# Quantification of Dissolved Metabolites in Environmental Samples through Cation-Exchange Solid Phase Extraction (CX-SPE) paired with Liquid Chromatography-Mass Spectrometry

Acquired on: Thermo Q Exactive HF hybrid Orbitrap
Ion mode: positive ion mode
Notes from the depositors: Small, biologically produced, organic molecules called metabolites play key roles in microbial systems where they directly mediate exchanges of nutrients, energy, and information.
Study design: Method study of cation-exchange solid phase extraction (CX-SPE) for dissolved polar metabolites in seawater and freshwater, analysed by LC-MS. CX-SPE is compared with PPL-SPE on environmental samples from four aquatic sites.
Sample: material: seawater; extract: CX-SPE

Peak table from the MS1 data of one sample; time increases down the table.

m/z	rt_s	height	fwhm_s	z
420.121	279	1.0e5	64	-
112.062	279	9.1e4	16	-
550.709	279	2.7e4	22	-
94.053	279	1.9e4	11	-
95.050	279	1.8e4	33	-
121.076	280	2.3e4	15	-
318.300	280	2.3e4	11	-
382.201	280	1.8e4	24	-
308.197	280	1.6e4	4	-
113.060	281	2.6e4	146	-
112.040	281	2.1e4	8	-
504.124	281	1.9e4	12	-
134.097	281	1.7e4	8	-
230.118	281	1.7e4	14	-
289.176	281	1.6e4	10	-
182.118	282	2.3e4	9	-
82.946	282	1.7e4	21	-
180.113	283	2.0e4	17	-
216.067	283	1.8e4	20	-
391.190	284	2.4e4	24	-
91.042	284	2.2e4	52	-
369.101	284	2.0e4	12	-
216.124	284	1.9e4	8	-
385.197	284	1.6e4	9	-
101.108	287	2.4e4	18	-
167.118	287	1.8e4	7	-
493.327	287	1.8e4	9	-
182.191	287	1.7e4	9	-
401.207	287	1.7e4	7	-
151.123	287	1.5e4	6	-
150.091	288	1.9e4	7	-
255.207	288	1.7e4	11	-
131.082	289	2.0e4	24	-
121.076	289	1.7e4	10	-
152.107	289	1.6e4	7	-
67.030	289	1.6e4	8	-
140.071	291	3.7e4	37	-
233.112	292	1.8e4	8	-
227.254	293	2.1e4	26	-
126.078	293	3.9e4	44	-
134.118	293	3.3e4	30	-
104.107	293	2.1e4	20	-
163.087	293	1.9e4	17	-
406.057	293	1.7e4	7	-
424.186	294	1.1e5	415	-
141.047	294	5.6e4	26	-
247.166	294	2.6e4	69	-
294.134	294	2.5e4	27	-
281.150	294	2.3e4	9	-
391.190	294	2.3e4	6	-
289.176	294	2.3e4	9	-
370.234	294	2.0e4	32	-
354.337	294	2.0e4	17	-
198.113	294	1.9e4	29	-
272.092	294	1.9e4	21	-
258.243	294	1.9e4	13	-
218.211	294	1.8e4	9	-
416.373	294	1.8e4	10	-
82.066	294	1.6e4	7	-
245.096	294	1.6e4	14	-
134.071	295	2.8e4	173	-
251.985	295	2.0e4	45	-
283.165	295	1.9e4	21	-
717.127	295	1.5e4	8	-
484.177	296	4.5e4	26	-
475.297	296	2.9e4	140	-
149.060	296	2.1e4	19	-
108.056	296	2.1e4	28	-
115.123	296	1.9e4	9	-
204.124	296	1.7e4	6	-
141.114	297	6.1e4	32	-
82.053	297	1.7e4	19	-
280.170	297	1.6e4	10	-
65.027	298	6.1e4	471	-
79.042	298	3.3e4	231	-
82.049	298	2.0e4	12	-
226.211	298	1.9e4	20	-
370.186	300	2.0e4	11	-
177.113	300	2.0e4	21	-
94.053	300	1.9e4	21	-
277.155	300	1.7e4	10	-
320.058	301	2.8e4	19	-
680.000	301	2.3e4	7	-
217.089	301	2.2e4	11	-
358.234	301	1.9e4	19	-
85.051	301	1.8e4	11	-
144.081	301	1.6e4	6	-
226.108	302	2.8e4	131	-
421.234	302	2.4e4	86	-
179.064	302	1.8e4	24	-
312.041	303	2.1e4	19	-
234.185	303	2.1e4	60	-
166.080	303	2.1e4	20	-
216.124	303	2.0e4	22	-
147.984	303	1.9e4	19	-
146.081	304	2.1e4	20	-
531.145	305	3.4e4	19	-
335.029	305	3.1e4	20	-
126.078	305	2.9e4	25	-
195.113	305	2.4e4	50	-
